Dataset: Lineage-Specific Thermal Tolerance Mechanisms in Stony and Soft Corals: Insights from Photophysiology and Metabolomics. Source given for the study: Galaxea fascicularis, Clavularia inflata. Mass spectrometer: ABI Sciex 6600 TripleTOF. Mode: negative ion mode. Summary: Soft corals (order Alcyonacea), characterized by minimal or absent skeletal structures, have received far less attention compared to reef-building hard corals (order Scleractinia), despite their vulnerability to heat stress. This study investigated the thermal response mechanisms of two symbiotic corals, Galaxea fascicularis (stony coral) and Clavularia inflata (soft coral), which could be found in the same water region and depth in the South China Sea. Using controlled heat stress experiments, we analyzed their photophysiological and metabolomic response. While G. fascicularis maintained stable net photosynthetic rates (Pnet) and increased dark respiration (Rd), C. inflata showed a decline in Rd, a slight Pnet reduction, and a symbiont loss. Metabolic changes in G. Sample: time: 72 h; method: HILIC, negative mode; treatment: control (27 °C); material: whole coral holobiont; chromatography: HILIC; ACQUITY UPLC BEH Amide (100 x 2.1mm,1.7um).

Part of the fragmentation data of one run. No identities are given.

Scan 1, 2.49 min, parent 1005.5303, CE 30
[1005.5366,100],[993.5390,50],[933.5579,1]

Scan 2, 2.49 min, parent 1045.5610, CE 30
[1045.5687,100],[1005.5404,2],[985.6072,2],[985.5621,2],[1042.2712,1],[675.3546,1],[327.2335,1],[380.1284,1],[301.2119,1],[657.3469,1],[397.1273,1],[699.3563,1],[1005.4999,1],[682.3516,1]

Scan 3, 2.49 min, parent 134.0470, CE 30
[107.0377,100],[134.0492,60],[92.0254,41],[65.0154,15],[64.0075,2]

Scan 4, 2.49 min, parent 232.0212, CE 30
[180.0316,100],[96.9602,87],[182.0329,29],[98.9545,29],[61.9877,6],[41.9991,5]

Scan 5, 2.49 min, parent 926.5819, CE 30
[876.5980,100],[926.5789,49],[842.5655,22],[876.6573,16],[844.5659,14],[757.4848,7],[858.4667,6],[876.5405,5],[255.2304,4],[363.2411,4],[842.5972,4],[858.5058,3],[757.5350,2]

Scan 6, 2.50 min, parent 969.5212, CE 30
[969.5241,100],[967.5262,3]

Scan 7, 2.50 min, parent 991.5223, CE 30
[991.5197,100],[931.5403,4],[655.3315,3],[699.3553,2],[673.3443,2],[969.5306,2],[397.1320,1],[275.2014,1],[379.1228,1]

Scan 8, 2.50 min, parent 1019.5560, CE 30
[1019.5507,100],[959.5693,7],[991.5181,4],[657.3376,1],[397.1352,1],[681.3467,1],[379.1198,1],[699.3596,1],[675.3528,1],[682.3502,1],[301.2121,1],[983.5613,1],[655.3271,1]

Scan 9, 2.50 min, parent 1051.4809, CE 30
[1019.5502,100],[92.9280,35],[1015.5174,21],[1015.4669,16],[1019.4879,9],[94.9248,6],[1015.4940,6],[959.5864,5],[1016.2409,5],[979.5547,5],[959.5466,4],[959.6392,4],[1019.6235,3],[759.3262,3]

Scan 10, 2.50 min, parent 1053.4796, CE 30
[94.9240,100],[1017.5034,59],[92.9297,35],[1015.4836,33],[1017.5364,18],[993.4989,18],[94.9794,15],[1015.5286,12],[1017.5574,9],[96.9183,4]

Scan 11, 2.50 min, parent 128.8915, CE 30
[128.8938,100]

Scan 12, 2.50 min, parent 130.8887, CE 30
[130.8922,100]

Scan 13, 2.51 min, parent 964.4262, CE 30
[943.5239,100],[275.2153,5],[931.5516,5],[943.5618,2]

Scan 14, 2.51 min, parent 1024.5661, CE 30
[1024.5660,100],[988.5703,3],[61.9909,1]

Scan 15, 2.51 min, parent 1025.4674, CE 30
[989.4617,100],[92.9286,90],[989.5153,82],[397.1295,23],[1025.4692,23],[989.6339,18],[94.9158,11],[953.5426,9],[710.3481,8]

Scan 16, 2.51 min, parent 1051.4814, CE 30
[92.9274,100],[1015.4983,86],[94.9227,15],[991.4999,9],[1015.4480,5],[1015.5446,3]

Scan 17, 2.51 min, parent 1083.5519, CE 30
[124.9909,100],[1015.4575,10],[1047.4253,8],[79.9586,4],[150.8916,3]

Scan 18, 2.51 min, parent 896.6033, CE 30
[846.6249,100],[896.5925,25],[814.6071,12],[814.5837,6],[846.4859,5],[846.5700,5],[822.6071,4],[814.5591,3],[828.5866,2]

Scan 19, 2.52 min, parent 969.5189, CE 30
[969.5244,100],[967.5209,2]

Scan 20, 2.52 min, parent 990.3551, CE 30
[969.5190,100],[674.3367,14],[673.3421,7],[397.1275,4],[930.5111,3],[930.5397,3]

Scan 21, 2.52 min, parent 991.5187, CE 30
[991.5192,100],[931.5423,2],[655.3302,2],[699.3580,2],[397.1323,1],[673.3401,1],[275.1990,1]

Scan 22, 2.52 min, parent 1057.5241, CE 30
[991.5122,100],[655.3342,5],[124.9919,4],[931.5523,4]

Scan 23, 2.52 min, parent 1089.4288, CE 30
[1089.4202,100],[130.8889,53],[481.2482,39],[1057.5869,34],[1017.4931,13],[128.8921,7],[1015.4910,7],[245.0373,5]

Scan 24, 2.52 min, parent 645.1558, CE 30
[645.1591,100],[531.1627,52],[533.1628,48],[609.1796,30],[607.1741,27],[563.1877,5],[565.1943,4],[575.1669,1],[537.2172,1],[535.1925,1],[533.2155,1],[551.2007,1],[549.1863,1],[505.1773,1]

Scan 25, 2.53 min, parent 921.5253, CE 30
[921.5284,100],[829.6047,6],[829.6274,3],[397.1255,2],[744.5210,2],[379.1250,1]

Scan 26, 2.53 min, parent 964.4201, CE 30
[943.5144,100],[379.1100,5]

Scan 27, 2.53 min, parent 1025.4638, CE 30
[92.9273,100],[989.6122,63],[989.4918,54],[989.4683,18],[989.5170,18],[94.9247,17]

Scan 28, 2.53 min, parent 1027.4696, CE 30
[991.4937,100],[94.9232,88],[92.9292,71],[967.5079,49],[991.4708,33],[991.4120,17]

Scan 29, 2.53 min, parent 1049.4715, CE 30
[757.3069,100],[92.9268,73],[989.5151,33],[116.9735,22],[116.9288,6]

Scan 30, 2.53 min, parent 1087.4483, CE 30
[128.8907,100],[1013.4957,51],[1087.4528,40],[1051.3945,39],[130.8872,23],[1051.4392,19],[129.8941,14],[126.9914,9]

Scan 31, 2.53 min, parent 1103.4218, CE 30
[144.8683,100],[968.5012,78],[146.8686,38],[1067.4493,31],[170.8568,8]

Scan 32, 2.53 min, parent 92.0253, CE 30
[65.0162,100]

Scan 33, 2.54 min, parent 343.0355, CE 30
[201.0236,100],[59.0151,33],[157.0371,10]

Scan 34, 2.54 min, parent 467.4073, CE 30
[255.2305,100],[229.1738,28],[211.1666,18],[401.2428,8]

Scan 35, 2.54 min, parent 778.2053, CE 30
[643.1558,100],[607.1800,12],[134.0481,5],[531.1492,4],[531.1679,3],[643.2180,3],[742.2120,3]

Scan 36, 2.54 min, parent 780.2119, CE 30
[645.1561,100],[607.1775,12],[730.5788,6],[643.1427,3],[609.1736,3],[730.5447,3],[644.1628,3],[531.1743,2]

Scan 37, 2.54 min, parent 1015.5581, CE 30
[699.3559,100],[397.1317,27],[955.5485,16],[301.2151,14],[653.3179,11],[955.5234,11],[415.1441,8],[681.3337,7],[379.1214,5],[273.1831,5],[681.3618,4],[979.5338,4],[671.3301,3],[161.0451,2]

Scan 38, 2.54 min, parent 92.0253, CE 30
[92.0258,100],[65.0145,56]

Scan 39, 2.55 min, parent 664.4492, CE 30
[664.4495,100],[199.1330,33],[646.4482,13],[464.3074,9],[446.2992,7],[217.1437,2]

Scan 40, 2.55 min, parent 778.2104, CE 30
[643.1614,100],[607.1871,7],[531.1562,3],[134.0477,3],[742.2071,2]

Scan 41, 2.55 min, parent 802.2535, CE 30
[667.2095,100],[607.1851,85],[752.5605,79],[667.1794,28],[531.1637,25],[784.5504,23],[134.0462,19],[742.2141,18],[742.2414,10],[750.5712,8],[643.1473,6],[303.2196,5]

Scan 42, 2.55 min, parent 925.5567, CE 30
[925.5550,100],[889.6000,3],[633.3519,2],[653.3649,1],[379.1234,1]

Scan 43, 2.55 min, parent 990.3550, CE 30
[674.3401,100],[930.5208,100],[673.3450,60],[397.1256,27],[656.3367,25],[654.3017,24],[925.5716,12],[655.3250,10],[398.1379,10],[379.1170,8],[275.1945,8],[656.3041,7],[397.1505,6],[925.5414,6],[274.1919,5],[416.1499,5],[273.1818,5],[179.0519,4],[276.2055,4],[415.1414,4],[415.1576,4],[929.5353,4],[673.3975,3],[653.3064,3],[275.2097,2],[273.1959,2]

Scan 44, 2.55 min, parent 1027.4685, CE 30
[993.5416,100]

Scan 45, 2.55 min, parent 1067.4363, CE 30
[1031.4932,100],[993.5445,49],[108.9032,42],[656.2994,24],[132.8847,18],[134.8977,11],[991.4556,10],[135.0473,7],[134.0479,7]

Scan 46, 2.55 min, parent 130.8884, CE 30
[130.8893,100]

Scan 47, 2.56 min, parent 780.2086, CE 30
[645.1580,100],[609.1776,7],[644.1512,5],[607.1764,5],[730.5530,5],[134.0462,2]

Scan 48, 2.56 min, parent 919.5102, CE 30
[919.5201,100],[883.5483,3],[397.1407,2],[645.1541,2],[607.3354,1],[645.1398,1],[655.3345,1]

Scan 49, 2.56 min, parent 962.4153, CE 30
[919.4827,100],[919.5302,50],[655.3076,12]

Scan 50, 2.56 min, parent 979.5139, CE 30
[979.5175,100],[943.5638,1],[275.2018,1],[673.3428,1],[933.5377,1],[397.1272,1],[685.3267,1]

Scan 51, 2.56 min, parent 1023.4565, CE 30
[673.3336,100],[92.9272,93],[731.2894,89],[1023.4641,70],[673.3600,50],[397.1323,44],[671.3143,43],[61.9895,28],[655.3309,28],[987.4872,17]
